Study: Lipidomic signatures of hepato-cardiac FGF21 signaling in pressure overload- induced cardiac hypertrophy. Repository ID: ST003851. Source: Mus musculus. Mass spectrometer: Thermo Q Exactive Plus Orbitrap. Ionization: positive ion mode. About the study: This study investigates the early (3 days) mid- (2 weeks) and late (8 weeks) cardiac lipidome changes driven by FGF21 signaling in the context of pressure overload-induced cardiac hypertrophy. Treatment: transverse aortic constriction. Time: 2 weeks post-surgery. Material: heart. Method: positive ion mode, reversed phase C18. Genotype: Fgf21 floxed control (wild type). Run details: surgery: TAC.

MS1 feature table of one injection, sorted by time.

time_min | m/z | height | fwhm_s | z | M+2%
13.65 | 756.636 | 1.5e5 | 27 | - | -
13.65 | 710.519 | 1.1e5 | 62 | - | -
13.65 | 512.504 | 1.0e5 | 30 | - | -
13.65 | 464.321 | 9.0e4 | 11 | - | -
13.65 | 302.196 | 8.9e4 | 76 | - | -
13.65 | 742.620 | 7.7e4 | 13 | - | -
13.69 | 721.718 | 1.8e6 | 8 | - | -
13.69 | 850.631 | 1.4e6 | 11 | 1 | -
13.69 | 811.667 | 4.5e5 | 11 | 1 | -
13.69 | 837.678 | 4.4e5 | 13 | - | -
13.69 | 570.597 | 8.0e4 | 16 | - | -
13.69 | 611.628 | 7.5e4 | 46 | - | -
13.72 | 824.616 | 1.4e6 | 6 | 1 | -
13.72 | 904.678 | 5.9e5 | 6 | 1 | -
13.72 | 909.708 | 3.3e5 | 7 | - | -
13.72 | 849.681 | 2.7e5 | 6 | - | -
13.72 | 901.719 | 1.4e5 | 16 | - | -
13.72 | 732.626 | 1.3e5 | 13 | - | -
13.72 | 926.732 | 1.1e5 | 9 | - | -
13.72 | 597.613 | 1.1e5 | 37 | - | -
13.76 | 902.699 | 2.8e5 | 7 | 1 | -
13.78 | 859.737 | 1.2e6 | 7 | 1 | -
13.78 | 833.709 | 9.2e5 | 7 | 1 | -
13.78 | 804.647 | 7.1e5 | 8 | 1 | -
13.78 | 858.637 | 4.6e5 | 5 | - | -
13.78 | 839.639 | 3.3e5 | 11 | - | -
13.78 | 894.692 | 2.8e5 | 21 | 1 | -
13.81 | 830.662 | 1.3e6 | 10 | 1 | -
13.81 | 808.621 | 1.0e6 | 6 | 1 | -
13.81 | 832.621 | 1.0e6 | 5 | 1 | -
13.81 | 593.598 | 8.6e5 | 9 | 1 | -
13.81 | 596.597 | 8.3e5 | 6 | 1 | -
13.81 | 694.719 | 5.5e5 | 11 | 1 | -
13.81 | 721.507 | 4.6e5 | 26 | 1 | -
13.81 | 876.684 | 3.0e5 | 8 | 1 | -
13.81 | 651.651 | 2.8e5 | 8 | - | -
13.81 | 582.593 | 1.2e5 | 65 | - | -
13.81 | 853.686 | 9.8e4 | 18 | - | -
13.84 | 680.703 | 9.7e5 | 9 | 1 | 8
13.84 | 862.631 | 4.3e5 | 7 | - | -
